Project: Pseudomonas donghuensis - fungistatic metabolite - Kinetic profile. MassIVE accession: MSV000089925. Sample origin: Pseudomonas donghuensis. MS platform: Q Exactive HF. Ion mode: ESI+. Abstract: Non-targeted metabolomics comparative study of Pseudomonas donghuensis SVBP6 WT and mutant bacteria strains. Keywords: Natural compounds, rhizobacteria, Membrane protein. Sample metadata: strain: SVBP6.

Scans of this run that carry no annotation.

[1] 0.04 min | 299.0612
- BIG PEAKS (> 20 %): 91.0578, 268.9968, 283.0497, 285.0278
- MID-SIZE PEAKS (5–20 %): 73.0474, 227.0386, 267.0162, 299.0607
- SMALL PEAKS (≤ 5 %): 93.0542, 225.0428

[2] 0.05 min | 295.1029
- BIG PEAKS (> 20 %): 91.0577, 266.9986, 281.0505, 283.0299
- MID-SIZE PEAKS (5–20 %): 73.0473, 225.0427, 265.0199

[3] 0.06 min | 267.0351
- BIG PEAKS (> 20 %): 73.0473, 91.0578, 229.0010, 252.9836, 267.0342
- MID-SIZE PEAKS (5–20 %): 80.8918, 214.1949, 227.0223, 265.0201

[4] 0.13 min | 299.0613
- BIG PEAKS (> 20 %): 268.9964, 283.0479, 285.0274
- MID-SIZE PEAKS (5–20 %): 73.0473, 91.0577, 93.0543, 223.1463, 227.0401, 299.0612
- SMALL PEAKS (≤ 5 %): 267.0175

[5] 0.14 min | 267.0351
- BIG PEAKS (> 20 %): 73.0474, 91.0578, 229.0015
- MID-SIZE PEAKS (5–20 %): 227.0219, 252.9835, 265.0184, 267.0342

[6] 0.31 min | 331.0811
- BIG PEAKS (> 20 %): 131.0014, 149.0119, 167.0224, 177.0069
- MID-SIZE PEAKS (5–20 %): 56.9655, 161.0290, 163.0273, 195.0167, 205.0365, 223.1596

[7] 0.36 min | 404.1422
- BIG PEAKS (> 20 %): 136.0618
- MID-SIZE PEAKS (5–20 %): 221.4015, 268.1035, 303.3381
- SMALL PEAKS (≤ 5 %): 295.5754

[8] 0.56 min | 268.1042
- BIG PEAKS (> 20 %): 136.0617, 223.0864
- MID-SIZE PEAKS (5–20 %): 218.8548, 268.1071

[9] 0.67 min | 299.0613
- BIG PEAKS (> 20 %): 136.0616, 137.0660, 283.0269, 285.0269, 299.0613
- MID-SIZE PEAKS (5–20 %): 75.0267, 91.0577, 221.8745, 268.9964, 281.0525

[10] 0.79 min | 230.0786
- BIG PEAKS (> 20 %): 182.1004
- MID-SIZE PEAKS (5–20 %): 125.0709, 126.0748, 154.1058, 181.0968
- SMALL PEAKS (≤ 5 %): 70.0656, 86.0965, 153.1014, 154.0684, 212.1061

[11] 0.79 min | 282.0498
- BIG PEAKS (> 20 %): 73.0472, 91.0578, 237.1012, 265.0963, 267.9990, 282.0512
- MID-SIZE PEAKS (5–20 %): 92.0569, 134.0961, 223.1613, 266.0190

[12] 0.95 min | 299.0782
- BIG PEAKS (> 20 %): 73.0470, 91.0577, 223.1682, 268.9972, 281.0533, 283.0266, 285.0273
- MID-SIZE PEAKS (5–20 %): 54.9978, 231.1850

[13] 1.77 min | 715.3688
- BIG PEAKS (> 20 %): 84.9603, 313.1068
- MID-SIZE PEAKS (5–20 %): 223.1868, 285.1116, 295.0957, 303.1199, 303.3356, 331.1184
- SMALL PEAKS (≤ 5 %): 267.1020, 336.1216

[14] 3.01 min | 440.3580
- BIG PEAKS (> 20 %): 74.0970
- MID-SIZE PEAKS (5–20 %): 57.0703, 59.0498, 188.8703, 220.9180, 220.9437, 253.8956, 319.0864, 388.2287

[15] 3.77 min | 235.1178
- BIG PEAKS (> 20 %): 155.0189, 169.0345, 171.0139, 183.0503, 197.0658, 199.0452, 225.0973, 227.0763
- MID-SIZE PEAKS (5–20 %): 57.0704, 179.1069

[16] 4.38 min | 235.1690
- BIG PEAKS (> 20 %): 57.0706, 179.1063, 235.1677
- MID-SIZE PEAKS (5–20 %): 169.0351, 171.0141, 197.0666, 221.1638, 221.1881
- SMALL PEAKS (≤ 5 %): 104.8834

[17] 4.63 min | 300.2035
- BIG PEAKS (> 20 %): 145.1014, 146.1046, 171.0143, 300.2037
- MID-SIZE PEAKS (5–20 %): 134.0682, 155.0190, 169.0348, 197.0659, 227.0766, 253.1284

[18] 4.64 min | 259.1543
- BIG PEAKS (> 20 %): 74.0970, 155.0189, 156.9984, 169.0346, 171.0139, 183.0503, 197.0659, 199.0452, 225.0971, 227.0765

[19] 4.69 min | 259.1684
- BIG PEAKS (> 20 %): 74.0969
- MID-SIZE PEAKS (5–20 %): 57.0706, 155.0194, 169.0345, 171.0135, 197.0661, 199.0448, 225.0966, 227.0753
- SMALL PEAKS (≤ 5 %): 185.0954

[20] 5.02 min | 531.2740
- BIG PEAKS (> 20 %): 119.0856, 219.9738
- MID-SIZE PEAKS (5–20 %): 83.1003, 117.1243, 121.1620, 133.0642
- SMALL PEAKS (≤ 5 %): 69.9940

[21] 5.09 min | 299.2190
- BIG PEAKS (> 20 %): 299.2191
- MID-SIZE PEAKS (5–20 %): 74.0969, 92.8693, 92.9054, 223.1973, 253.1923, 285.0290
- SMALL PEAKS (≤ 5 %): 118.9175

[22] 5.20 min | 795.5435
- BIG PEAKS (> 20 %): 795.5443
- MID-SIZE PEAKS (5–20 %): 303.3301, 390.6660, 496.8116, 783.8391

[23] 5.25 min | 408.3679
- BIG PEAKS (> 20 %): 74.0969
- MID-SIZE PEAKS (5–20 %): 57.0705, 218.8798, 218.9068, 303.3227

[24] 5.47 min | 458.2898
- BIG PEAKS (> 20 %): 74.0970
- MID-SIZE PEAKS (5–20 %): 57.0704, 133.0648, 223.1975

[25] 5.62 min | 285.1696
- BIG PEAKS (> 20 %): 155.0188, 171.0136
- MID-SIZE PEAKS (5–20 %): 153.0031, 221.1020, 237.0968

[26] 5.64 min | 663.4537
- BIG PEAKS (> 20 %): 57.0704, 327.0774, 383.1401, 439.2023, 495.2653, 551.3264, 663.4627
- MID-SIZE PEAKS (5–20 %): 220.1131, 607.3898
- SMALL PEAKS (≤ 5 %): 251.0477

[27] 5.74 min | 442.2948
- BIG PEAKS (> 20 %): 74.0970, 119.0854
- MID-SIZE PEAKS (5–20 %): 57.0703, 223.2144

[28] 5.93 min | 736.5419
- BIG PEAKS (> 20 %): 74.0969
- MID-SIZE PEAKS (5–20 %): 57.0705, 383.1403, 439.2027, 495.2652, 551.3271
- SMALL PEAKS (≤ 5 %): 327.0776, 607.3905

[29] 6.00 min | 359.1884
- BIG PEAKS (> 20 %): 211.0274, 213.0062, 227.0221, 229.0011, 247.0108, 341.2101, 359.1877
- MID-SIZE PEAKS (5–20 %): 197.0111, 295.0844, 303.3112

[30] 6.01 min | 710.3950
- BIG PEAKS (> 20 %): 74.0969
- MID-SIZE PEAKS (5–20 %): 57.0705, 337.0226, 440.2096, 441.2091, 496.2686, 497.2721, 525.1783, 553.3353, 581.2415

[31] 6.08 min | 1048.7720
- BIG PEAKS (> 20 %): 327.0775, 383.1401, 439.2027, 495.2651, 551.3279, 607.3902
- MID-SIZE PEAKS (5–20 %): 663.4509

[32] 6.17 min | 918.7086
- BIG PEAKS (> 20 %): 327.0779, 383.1403, 439.2028, 495.2652, 551.3274, 607.3906
- MID-SIZE PEAKS (5–20 %): 663.4545

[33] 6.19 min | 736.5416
- BIG PEAKS (> 20 %): 74.0969
- MID-SIZE PEAKS (5–20 %): 57.0705, 439.2029, 495.2649, 551.3278
- SMALL PEAKS (≤ 5 %): 383.1400, 607.3892

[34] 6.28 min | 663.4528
- BIG PEAKS (> 20 %): 57.0705, 327.0776, 383.1401, 439.2028, 495.2651, 551.3279
- MID-SIZE PEAKS (5–20 %): 607.3906
- SMALL PEAKS (≤ 5 %): 55.0282, 251.0464

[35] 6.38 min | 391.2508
- BIG PEAKS (> 20 %): 255.0528, 257.0326, 269.0691, 281.1047, 285.0639, 297.1001, 313.0951, 323.1528, 339.1472, 391.2510

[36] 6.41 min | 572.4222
- BIG PEAKS (> 20 %): 74.0969, 443.2701
- MID-SIZE PEAKS (5–20 %): 57.0705, 331.1445, 387.2079, 499.3324

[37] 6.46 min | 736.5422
- BIG PEAKS (> 20 %): 74.0969
- MID-SIZE PEAKS (5–20 %): 57.0705, 383.1404, 439.2035, 495.2656
- SMALL PEAKS (≤ 5 %): 303.3218, 551.3260, 607.3890

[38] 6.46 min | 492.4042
- BIG PEAKS (> 20 %): 74.0970
- MID-SIZE PEAKS (5–20 %): 57.0703, 270.2393, 303.3221
- SMALL PEAKS (≤ 5 %): 51.9154, 62.9357, 67.0484, 124.9551, 245.9892, 272.2303

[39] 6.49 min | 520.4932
- BIG PEAKS (> 20 %): 74.0970
- MID-SIZE PEAKS (5–20 %): 57.0705, 67.9394, 82.9233, 193.8004, 286.3017, 303.3334

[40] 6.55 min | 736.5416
- BIG PEAKS (> 20 %): 74.0969
- MID-SIZE PEAKS (5–20 %): 57.0705, 303.3182, 439.2012, 495.2669, 551.3209
- SMALL PEAKS (≤ 5 %): 51.9629, 66.9016, 383.1358, 401.7579

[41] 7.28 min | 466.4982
- BIG PEAKS (> 20 %): 466.4971
- MID-SIZE PEAKS (5–20 %): 57.0706, 71.0861, 104.9351, 219.8093, 219.8356, 242.2472, 347.1138

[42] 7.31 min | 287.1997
- BIG PEAKS (> 20 %): 74.0969
- MID-SIZE PEAKS (5–20 %): 57.0704, 156.0163, 223.1749

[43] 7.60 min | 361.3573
- BIG PEAKS (> 20 %): 123.0918, 361.3575
- SMALL PEAKS (≤ 5 %): 167.8778, 220.2329, 303.3195

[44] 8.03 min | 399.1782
- BIG PEAKS (> 20 %): 142.9384, 399.1783
- MID-SIZE PEAKS (5–20 %): 220.0210
- SMALL PEAKS (≤ 5 %): 82.9693, 347.3828

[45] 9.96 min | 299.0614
- BIG PEAKS (> 20 %): 268.9972, 285.0285, 299.0608
- MID-SIZE PEAKS (5–20 %): 91.0575, 123.8759, 187.8753, 221.2810, 223.1654, 281.0521, 283.0296
